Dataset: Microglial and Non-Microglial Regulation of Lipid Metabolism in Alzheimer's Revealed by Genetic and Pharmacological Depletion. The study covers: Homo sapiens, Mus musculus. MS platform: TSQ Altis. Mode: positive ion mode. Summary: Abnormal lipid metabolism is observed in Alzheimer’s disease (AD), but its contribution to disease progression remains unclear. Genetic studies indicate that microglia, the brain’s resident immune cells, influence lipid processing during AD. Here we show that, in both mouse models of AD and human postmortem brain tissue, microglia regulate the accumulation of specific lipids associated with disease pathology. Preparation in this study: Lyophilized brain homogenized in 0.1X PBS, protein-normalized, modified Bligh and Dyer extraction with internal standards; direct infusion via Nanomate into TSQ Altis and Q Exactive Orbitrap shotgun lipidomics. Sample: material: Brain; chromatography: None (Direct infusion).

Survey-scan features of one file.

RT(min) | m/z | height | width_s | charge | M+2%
0.04 | 500.5 | 3.2e5 | 4 | - | -
0.05 | 710.6 | 3.4e5 | 15 | - | -
0.06 | 612.6 | 4.9e5 | 2 | - | -
0.07 | 594.9 | 5.7e5 | 4 | - | -
0.08 | 510.4 | 7.1e5 | 16 | - | -
0.08 | 532.6 | 4.2e5 | 8 | - | -
0.08 | 624.5 | 3.5e5 | 6 | - | -
0.08 | 603.6 | 3.5e5 | 3 | - | -
0.08 | 643.7 | 3.1e5 | 8 | - | -
0.08 | 637.7 | 2.8e5 | 4 | - | -
0.11 | 548.3 | 3.9e5 | 8 | - | -
0.11 | 780.9 | 3.9e5 | 5 | - | -
0.11 | 639.6 | 3.1e5 | 4 | - | -
0.11 | 524.5 | 2.9e5 | 3 | - | -
0.11 | 628.1 | 2.8e5 | 8 | - | -
0.12 | 685.5 | 4.1e5 | 18 | - | -
0.12 | 958.6 | 3.0e5 | 11 | - | -
0.12 | 636.7 | 2.8e5 | 6 | - | -
0.12 | 629.9 | 2.7e5 | 5 | - | -
0.12 | 991.0 | 2.6e5 | 5 | 1 | -
0.13 | 710.2 | 4.1e5 | 5 | - | -
0.13 | 629.1 | 3.9e5 | 6 | - | -
0.13 | 550.6 | 1.4e6 | 11 | - | -
0.13 | 639.7 | 4.1e5 | 9 | - | -
0.13 | 627.6 | 3.1e5 | 6 | - | -
0.14 | 588.5 | 4.8e5 | 6 | - | -
0.14 | 656.4 | 3.2e5 | 26 | - | -
0.15 | 598.1 | 3.6e5 | 3 | - | -
0.15 | 612.7 | 3.5e5 | 8 | - | -
0.15 | 531.9 | 3.3e5 | 10 | - | -
0.15 | 599.9 | 3.0e5 | 7 | - | -
0.15 | 656.8 | 2.7e5 | 3 | - | -
0.16 | 573.0 | 6.4e5 | 7 | - | -
0.16 | 726.5 | 4.9e5 | 4 | - | -
0.16 | 576.1 | 2.8e5 | 4 | - | -
0.18 | 556.1 | 5.0e5 | 8 | - | -
0.18 | 954.4 | 3.3e5 | 317 | - | -
0.18 | 647.7 | 3.2e5 | 5 | - | -
0.18 | 948.9 | 2.6e5 | 5 | - | -
0.18 | 621.7 | 2.6e5 | 6 | - | -
0.18 | 576.8 | 5.0e5 | 6 | - | -
0.18 | 511.9 | 3.0e5 | 4 | - | -
0.19 | 584.6 | 2.9e5 | 4 | - | -
0.19 | 651.0 | 2.6e5 | 7 | - | -
0.20 | 578.9 | 5.0e5 | 10 | - | -
0.20 | 749.5 | 4.9e5 | 27 | - | -
0.20 | 667.2 | 4.4e5 | 8 | - | -
0.20 | 668.1 | 4.3e5 | 3 | - | -
0.20 | 753.0 | 3.8e5 | 4 | - | -
0.20 | 567.6 | 3.3e5 | 8 | - | -
0.20 | 987.4 | 2.7e5 | 6 | - | -
0.20 | 912.9 | 2.7e5 | 11 | - | -
0.21 | 512.6 | 4.3e5 | 20 | - | -
0.21 | 640.8 | 3.8e5 | 11 | - | -
0.21 | 915.2 | 3.2e5 | 4 | - | -
0.21 | 543.0 | 3.2e5 | 4 | - | -
0.21 | 874.0 | 3.1e5 | 8 | - | -
0.23 | 586.3 | 5.4e5 | 16 | - | -
0.23 | 780.3 | 5.3e5 | 4 | - | -
0.23 | 521.8 | 3.0e5 | 7 | - | -
0.23 | 614.9 | 2.8e5 | 8 | - | -
0.24 | 508.1 | 4.6e5 | 5 | - | -
0.24 | 620.2 | 3.2e5 | 18 | - | -
0.24 | 581.3 | 2.7e5 | 9 | - | -
0.25 | 914.9 | 3.1e5 | 5 | - | -
0.25 | 958.3 | 3.0e5 | 28 | - | -
0.25 | 509.5 | 2.8e5 | 5 | - | -
0.25 | 660.1 | 2.8e5 | 5 | - | -
0.25 | 635.1 | 2.6e5 | 5 | - | -
0.26 | 556.6 | 6.5e5 | 18 | - | -
0.26 | 554.5 | 6.2e5 | 4 | - | -
0.26 | 557.5 | 6.0e5 | 16 | - | -
0.26 | 552.1 | 5.9e5 | 8 | - | -
0.26 | 514.9 | 5.7e5 | 11 | - | -
0.26 | 553.0 | 4.6e5 | 9 | - | -
0.26 | 516.5 | 3.5e5 | 3 | - | -
0.27 | 585.0 | 5.1e5 | 4 | - | -
0.27 | 534.8 | 3.2e5 | 8 | - | -
0.27 | 637.0 | 2.7e5 | 3 | - | -
0.28 | 597.3 | 5.9e5 | 3 | - | -
0.28 | 686.1 | 5.1e5 | 5 | - | -
0.28 | 598.1 | 3.8e5 | 4 | - | -
0.28 | 699.7 | 2.8e5 | 3 | - | -
0.28 | 972.6 | 2.6e5 | 5 | - | -
0.28 | 606.8 | 4.3e5 | 3 | - | -
0.28 | 990.6 | 3.0e5 | 18 | - | -
0.28 | 911.4 | 2.9e5 | 22 | - | -
0.28 | 642.0 | 2.9e5 | 3 | - | -
0.28 | 986.3 | 2.8e5 | 9 | - | -
0.28 | 637.8 | 2.6e5 | 7 | - | -
0.30 | 557.8 | 5.7e5 | 3 | - | -
0.30 | 711.6 | 2.9e5 | 10 | - | -
0.31 | 513.3 | 5.6e5 | 25 | - | -
0.31 | 511.3 | 5.4e5 | 7 | - | -
0.31 | 603.3 | 4.7e5 | 19 | - | -
0.31 | 719.5 | 4.3e5 | 6 | - | -
0.31 | 860.6 | 4.1e5 | 5 | - | -
0.31 | 580.7 | 3.4e5 | 5 | - | -
0.31 | 665.3 | 3.3e5 | 13 | - | -
0.32 | 649.3 | 4.5e5 | 13 | - | -
0.32 | 716.8 | 3.6e5 | 6 | - | -
0.32 | 713.6 | 3.5e5 | 4 | - | -
0.32 | 725.1 | 3.5e5 | 4 | - | -
0.32 | 704.6 | 3.4e5 | 16 | - | -
0.32 | 927.5 | 2.9e5 | 14 | - | -
0.33 | 981.5 | 4.5e5 | 2 | 1 | -
0.33 | 915.4 | 3.8e5 | 18 | - | -
0.33 | 542.2 | 3.7e5 | 13 | - | -
0.33 | 640.4 | 3.2e5 | 14 | - | -
0.33 | 597.0 | 3.0e5 | 4 | - | -
0.33 | 894.7 | 2.6e5 | 9 | - | -
0.33 | 687.7 | 5.0e5 | 6 | - | -
0.33 | 780.2 | 4.4e5 | 5 | - | -
0.33 | 564.5 | 4.0e5 | 4 | - | -
0.33 | 518.7 | 3.2e5 | 3 | - | -
0.33 | 662.9 | 3.0e5 | 5 | - | -
0.33 | 881.0 | 2.7e5 | 3 | - | -
0.34 | 616.9 | 3.6e5 | 4 | - | -
0.34 | 959.4 | 3.5e5 | 8 | - | -
0.34 | 957.5 | 3.5e5 | 44 | - | -
0.34 | 637.2 | 3.2e5 | 10 | - | -
0.34 | 638.2 | 3.1e5 | 4 | - | -
0.34 | 888.8 | 3.0e5 | 7 | - | -
0.34 | 718.8 | 2.6e5 | 3 | - | -
0.34 | 885.3 | 2.6e5 | 3 | - | -
0.35 | 888.2 | 2.9e5 | 5 | - | -
0.35 | 851.2 | 2.6e5 | 6 | - | -
0.36 | 827.5 | 5.0e5 | 31 | - | -
0.36 | 593.8 | 3.4e5 | 8 | - | -
0.36 | 914.1 | 3.3e5 | 10 | - | -
0.36 | 949.7 | 3.2e5 | 7 | - | -
0.36 | 583.5 | 2.6e5 | 2 | - | -
0.37 | 685.9 | 4.2e5 | 5 | - | -
0.37 | 668.5 | 3.5e5 | 6 | - | -
0.37 | 638.7 | 2.9e5 | 12 | - | -
0.37 | 594.8 | 2.7e5 | 8 | - | -
0.38 | 913.6 | 3.3e5 | 25 | - | -
0.38 | 856.0 | 2.9e5 | 5 | - | -
0.38 | 520.5 | 2.9e5 | 5 | - | -
0.38 | 550.2 | 8.1e5 | 5 | - | -
0.38 | 581.2 | 5.7e5 | 7 | - | -
0.38 | 662.5 | 4.8e5 | 16 | - | -
0.38 | 715.1 | 2.8e5 | 12 | - | -
0.39 | 561.5 | 3.4e5 | 11 | - | -
0.39 | 532.0 | 3.3e5 | 15 | - | -
0.39 | 897.4 | 3.2e5 | 14 | - | -
0.39 | 959.6 | 2.9e5 | 9 | 1 | -
0.39 | 956.6 | 2.6e5 | 4 | - | -
0.40 | 514.8 | 6.0e5 | 9 | - | -
0.40 | 872.5 | 4.1e5 | 299 | - | -
0.40 | 850.6 | 3.7e5 | 4 | - | -
0.40 | 660.5 | 3.4e5 | 10 | - | -
0.40 | 535.7 | 3.1e5 | 5 | - | -
0.40 | 646.9 | 2.8e5 | 8 | - | -
0.40 | 716.0 | 2.7e5 | 8 | - | -
0.40 | 928.2 | 2.6e5 | 3 | - | -
0.41 | 576.6 | 5.3e5 | 12 | - | -
0.41 | 752.7 | 4.6e5 | 3 | - | -
0.41 | 644.5 | 3.9e5 | 13 | - | -
0.41 | 617.0 | 3.8e5 | 6 | - | -
0.41 | 708.5 | 3.5e5 | 10 | - | -
0.41 | 720.6 | 3.0e5 | 7 | - | -
0.41 | 979.2 | 2.9e5 | 4 | - | -
0.42 | 558.4 | 4.9e5 | 3 | - | -
0.42 | 605.0 | 3.5e5 | 8 | - | -
0.43 | 801.3 | 3.5e5 | 3 | - | -
0.45 | 550.2 | 7.2e5 | 6 | - | -
0.45 | 684.6 | 5.0e5 | 18 | - | -
0.45 | 555.3 | 4.0e5 | 3 | - | -
0.45 | 648.4 | 3.1e5 | 40 | - | -
0.45 | 597.7 | 2.9e5 | 10 | - | -
0.45 | 638.4 | 2.9e5 | 10 | - | -
0.45 | 974.4 | 2.8e5 | 27 | - | -
0.45 | 659.2 | 2.6e5 | 8 | - | -
0.46 | 513.7 | 3.9e5 | 7 | - | -
0.46 | 941.9 | 3.4e5 | 3 | 1 | -
0.46 | 511.5 | 2.9e5 | 21 | - | -
0.46 | 991.3 | 2.6e5 | 10 | - | -
0.47 | 556.7 | 6.7e5 | 17 | - | -
0.47 | 669.6 | 4.7e5 | 7 | - | -
0.47 | 758.0 | 4.1e5 | 6 | - | -
0.47 | 728.5 | 3.6e5 | 9 | - | -
0.47 | 654.7 | 3.1e5 | 4 | - | -
0.47 | 566.8 | 3.0e5 | 4 | - | -
0.47 | 899.9 | 2.8e5 | 3 | 1 | -
0.48 | 678.7 | 3.6e5 | 5 | - | -
0.48 | 859.4 | 3.3e5 | 10 | - | -
0.48 | 715.4 | 3.1e5 | 286 | - | -
0.48 | 702.1 | 2.9e5 | 5 | - | -
0.48 | 891.2 | 2.7e5 | 7 | - | -
0.49 | 850.7 | 4.2e5 | 3 | - | -
0.49 | 555.7 | 6.0e5 | 18 | - | -
0.49 | 578.9 | 4.4e5 | 4 | - | -
0.49 | 657.7 | 3.3e5 | 5 | - | -
0.49 | 829.8 | 2.8e5 | 6 | - | -
0.49 | 592.1 | 2.7e5 | 5 | - | -
0.50 | 599.0 | 2.9e5 | 2 | - | -
0.51 | 871.5 | 3.5e5 | 30 | 1 | -
0.51 | 641.0 | 3.5e5 | 6 | - | -
0.51 | 880.5 | 3.1e5 | 15 | - | -
0.51 | 926.7 | 2.8e5 | 11 | - | -
0.51 | 980.5 | 2.7e5 | 14 | - | -
0.52 | 557.7 | 6.0e5 | 16 | - | -
0.52 | 534.6 | 3.0e5 | 14 | - | -
0.52 | 610.9 | 2.6e5 | 4 | - | -
0.53 | 512.0 | 3.4e5 | 10 | - | -
0.53 | 710.3 | 3.2e5 | 17 | - | -
0.53 | 586.9 | 3.1e5 | 10 | - | -
0.53 | 543.2 | 3.0e5 | 45 | - | -
0.53 | 905.5 | 2.6e5 | 14 | - | -
0.53 | 875.0 | 2.6e5 | 13 | - | -
0.54 | 560.3 | 4.8e5 | 8 | - | -
0.54 | 854.0 | 3.9e5 | 6 | - | -
0.54 | 509.6 | 3.4e5 | 3 | - | -
0.54 | 940.0 | 3.2e5 | 13 | - | -
0.54 | 691.0 | 3.0e5 | 7 | - | -
0.54 | 911.7 | 3.0e5 | 12 | - | -
0.54 | 845.1 | 2.8e5 | 3 | - | -
0.54 | 718.1 | 2.6e5 | 3 | - | -
0.54 | 568.9 | 3.5e5 | 3 | - | -
0.54 | 643.5 | 3.2e5 | 23 | - | -
0.54 | 972.5 | 3.0e5 | 23 | - | -
0.55 | 637.1 | 3.9e5 | 5 | - | -
0.55 | 554.0 | 3.7e5 | 20 | - | -
0.55 | 916.4 | 3.3e5 | 37 | - | -
0.55 | 604.6 | 2.9e5 | 3 | - | -
0.56 | 730.6 | 4.2e5 | 7 | - | -
0.56 | 579.3 | 4.0e5 | 8 | - | -
0.56 | 552.9 | 3.8e5 | 5 | - | -
0.56 | 717.4 | 3.2e5 | 28 | - | -
0.56 | 599.9 | 3.1e5 | 7 | - | -
0.56 | 699.1 | 2.9e5 | 3 | - | -
0.57 | 563.2 | 4.6e5 | 5 | - | -
0.57 | 753.7 | 4.1e5 | 5 | - | -
0.57 | 580.5 | 3.8e5 | 12 | - | -
0.57 | 534.3 | 3.7e5 | 10 | - | -
0.57 | 590.8 | 3.3e5 | 9 | - | -
0.57 | 656.6 | 3.0e5 | 10 | - | -
0.57 | 672.5 | 2.9e5 | 14 | - | -
0.57 | 879.2 | 2.8e5 | 9 | - | -
0.58 | 575.8 | 5.0e5 | 5 | - | -
0.58 | 532.0 | 4.0e5 | 16 | - | -
0.58 | 519.1 | 3.8e5 | 17 | - | -
0.58 | 858.7 | 3.5e5 | 12 | - | -
0.58 | 597.0 | 3.0e5 | 12 | - | -
0.59 | 685.9 | 3.8e5 | 9 | - | -
0.59 | 582.6 | 3.6e5 | 7 | - | -
0.59 | 902.6 | 3.2e5 | 31 | - | -
0.59 | 599.1 | 3.2e5 | 6 | - | -
0.59 | 648.2 | 3.2e5 | 8 | - | -
0.59 | 873.9 | 2.7e5 | 6 | - | -
0.59 | 575.0 | 8.0e5 | 3 | - | -
0.59 | 749.1 | 4.2e5 | 7 | - | -
0.59 | 653.6 | 3.7e5 | 2 | - | -
0.59 | 659.7 | 3.4e5 | 3 | - | -
0.59 | 912.5 | 3.3e5 | 18 | - | -
0.59 | 950.5 | 3.2e5 | 26 | - | -
0.59 | 720.7 | 2.9e5 | 5 | - | -
0.59 | 622.3 | 2.7e5 | 23 | - | -
0.59 | 714.0 | 2.7e5 | 8 | - | -
0.60 | 561.2 | 4.3e5 | 16 | - | -
0.60 | 990.3 | 3.6e5 | 15 | - | -
0.60 | 928.5 | 3.3e5 | 10 | - | -
0.60 | 728.5 | 3.0e5 | 7 | - | -
0.60 | 901.9 | 2.9e5 | 7 | - | -
0.60 | 978.4 | 2.7e5 | 23 | - | -
0.61 | 559.8 | 5.7e5 | 6 | - | -
0.61 | 619.2 | 3.8e5 | 22 | - | -
0.61 | 577.9 | 3.6e5 | 5 | - | -
0.61 | 859.7 | 3.5e5 | 5 | - | -
0.61 | 581.4 | 2.8e5 | 11 | - | -
0.61 | 604.6 | 2.8e5 | 4 | - | -
0.62 | 559.4 | 9.3e5 | 11 | - | -
0.62 | 700.7 | 5.4e5 | 8 | - | -
0.62 | 577.5 | 4.6e5 | 19 | - | -
0.62 | 534.8 | 3.3e5 | 10 | - | -
0.62 | 751.7 | 3.1e5 | 5 | - | -
0.62 | 895.3 | 2.8e5 | 11 | - | -
0.62 | 538.6 | 2.8e5 | 9 | - | -
0.63 | 556.4 | 5.4e5 | 9 | - | -
0.63 | 536.3 | 3.6e5 | 28 | - | -
0.63 | 894.4 | 3.3e5 | 21 | 1 | -
0.63 | 525.7 | 2.9e5 | 6 | - | -
0.63 | 913.3 | 2.8e5 | 6 | - | -
0.63 | 958.7 | 2.6e5 | 9 | - | -
0.64 | 510.3 | 4.2e5 | 24 | - | -
0.64 | 823.2 | 3.1e5 | 4 | - | -
0.64 | 641.1 | 2.8e5 | 5 | - | -
0.64 | 624.9 | 2.7e5 | 6 | - | -
0.64 | 870.4 | 3.5e5 | 23 | - | -
0.64 | 984.5 | 2.7e5 | 39 | - | -
0.64 | 921.8 | 2.7e5 | 4 | - | -
0.64 | 671.6 | 2.6e5 | 6 | - | -
0.65 | 645.3 | 6.8e5 | 25 | - | -
0.65 | 574.4 | 6.5e5 | 14 | - | -
0.65 | 660.1 | 3.4e5 | 5 | - | -
0.65 | 960.5 | 3.3e5 | 268 | - | -
0.66 | 530.8 | 4.5e5 | 12 | - | -
0.66 | 532.4 | 4.4e5 | 41 | - | -
0.66 | 504.8 | 3.7e5 | 2 | - | -
0.67 | 839.5 | 9.5e5 | 5 | - | -
0.67 | 527.5 | 2.7e5 | 5 | - | -
0.68 | 550.7 | 7.9e5 | 6 | - | -
0.68 | 530.0 | 2.7e5 | 3 | - | -
0.69 | 756.5 | 1.3e6 | 4 | 1 | -
0.69 | 513.0 | 7.4e5 | 3 | - | -
0.69 | 558.8 | 6.6e5 | 19 | - | -
0.69 | 515.6 | 3.9e5 | 7 | - | -
0.69 | 642.6 | 3.3e5 | 19 | - | -
0.69 | 598.9 | 3.2e5 | 3 | - | -
0.69 | 638.7 | 3.2e5 | 13 | - | -
0.69 | 936.4 | 3.1e5 | 276 | - | -
0.69 | 998.5 | 3.0e5 | 13 | - | -
0.69 | 576.0 | 2.9e5 | 5 | - | -
0.69 | 941.7 | 2.9e5 | 6 | - | -
0.69 | 619.8 | 2.7e5 | 7 | - | -
0.69 | 500.3 | 5.5e5 | 2 | - | -
0.69 | 631.0 | 4.1e5 | 5 | - | -
0.69 | 700.0 | 3.9e5 | 3 | - | -
0.69 | 863.5 | 3.7e5 | 337 | - | -
0.69 | 658.7 | 2.9e5 | 5 | - | -
0.69 | 935.2 | 2.6e5 | 5 | - | -
0.70 | 615.3 | 7.5e5 | 2 | - | -
0.70 | 636.3 | 5.4e5 | 302 | - | -
0.70 | 888.5 | 5.3e5 | 15 | 1 | -
0.70 | 887.5 | 4.5e5 | 5 | - | -
0.70 | 505.2 | 4.1e5 | 5 | - | -
0.70 | 510.2 | 3.6e5 | 7 | - | -
0.70 | 891.5 | 3.4e5 | 23 | - | -
0.70 | 641.8 | 3.3e5 | 9 | - | -
0.70 | 646.4 | 3.2e5 | 263 | - | -
0.70 | 632.2 | 3.0e5 | 9 | - | -
0.70 | 647.4 | 2.9e5 | 17 | - | -
0.70 | 568.7 | 2.9e5 | 8 | - | -
0.70 | 616.7 | 2.8e5 | 6 | - | -
0.70 | 582.2 | 2.7e5 | 33 | - | -
0.71 | 804.5 | 9.6e5 | 19 | - | -
0.71 | 575.6 | 6.6e5 | 7 | - | -
0.71 | 705.2 | 6.2e5 | 5 | - | -
0.71 | 562.7 | 5.3e5 | 5 | - | -
0.71 | 635.4 | 3.3e5 | 27 | - | -
0.71 | 904.5 | 3.3e5 | 31 | - | -
0.71 | 857.5 | 2.8e5 | 289 | - | -
0.71 | 985.1 | 2.7e5 | 17 | 1 | -
0.71 | 653.7 | 2.6e5 | 6 | - | -
0.71 | 643.8 | 2.6e5 | 6 | - | -
0.71 | 707.9 | 2.6e5 | 6 | - | -
0.72 | 553.4 | 1.3e6 | 4 | 1 | -
0.72 | 721.1 | 5.1e5 | 5 | - | -
0.72 | 649.0 | 3.4e5 | 16 | - | -
0.72 | 859.4 | 3.2e5 | 8 | - | -
0.72 | 703.5 | 3.2e5 | 13 | - | -
0.72 | 869.5 | 3.1e5 | 274 | - | -
0.72 | 601.8 | 2.9e5 | 5 | - | -
0.72 | 536.7 | 2.7e5 | 10 | - | -
0.72 | 654.9 | 2.6e5 | 6 | - | -
0.73 | 512.5 | 9.7e5 | 4 | - | -
0.73 | 710.4 | 7.3e5 | 3 | - | -
0.73 | 893.6 | 6.0e5 | 2 | - | -
0.73 | 709.5 | 4.9e5 | 6 | - | -
0.73 | 662.4 | 4.4e5 | 19 | - | -
0.73 | 892.8 | 3.7e5 | 4 | - | -
0.73 | 898.0 | 2.9e5 | 7 | - | -
0.73 | 714.4 | 2.9e5 | 25 | - | -
0.74 | 820.5 | 7.5e5 | 5 | - | -
0.74 | 592.3 | 6.7e5 | 2 | - | -
0.74 | 598.1 | 4.8e5 | 10 | - | -
0.74 | 684.6 | 4.4e5 | 18 | - | -
0.74 | 829.5 | 4.3e5 | 270 | - | -
0.74 | 568.4 | 3.6e5 | 42 | - | -
0.74 | 938.4 | 3.1e5 | 29 | - | -
0.74 | 606.7 | 3.0e5 | 4 | - | -
0.74 | 586.2 | 8.4e5 | 8 | - | -
0.74 | 586.9 | 6.4e5 | 4 | - | -
0.74 | 560.5 | 4.6e5 | 27 | - | -
0.74 | 585.2 | 3.8e5 | 32 | - | -
0.74 | 777.0 | 3.8e5 | 5 | - | -
0.74 | 731.8 | 3.5e5 | 10 | - | -
0.74 | 599.4 | 3.4e5 | 12 | - | -
0.74 | 873.0 | 3.0e5 | 3 | - | -
0.74 | 730.8 | 2.8e5 | 9 | - | -
0.74 | 935.6 | 2.6e5 | 18 | - | -
0.75 | 749.4 | 1.1e6 | 2 | - | -
0.75 | 748.4 | 8.8e5 | 2 | - | -
0.75 | 752.5 | 6.0e5 | 37 | - | -
0.75 | 535.3 | 4.0e5 | 17 | - | -
0.75 | 579.4 | 3.4e5 | 7 | - | -
0.75 | 606.0 | 3.3e5 | 5 | - | -
0.75 | 944.1 | 2.8e5 | 13 | - | -
0.75 | 716.4 | 2.7e5 | 3 | - | -
0.75 | 973.5 | 2.6e5 | 27 | - | -
0.76 | 880.6 | 7.4e5 | 2 | - | -
0.76 | 586.4 | 6.8e5 | 7 | - | -
0.76 | 882.4 | 4.4e5 | 9 | - | -
0.76 | 588.3 | 3.7e5 | 9 | - | -
0.76 | 614.8 | 3.4e5 | 5 | - | -
0.76 | 866.1 | 2.8e5 | 7 | - | -
0.76 | 660.8 | 2.8e5 | 7 | - | -
0.77 | 566.3 | 8.4e5 | 3 | - | -
0.77 | 567.6 | 4.4e5 | 9 | - | -
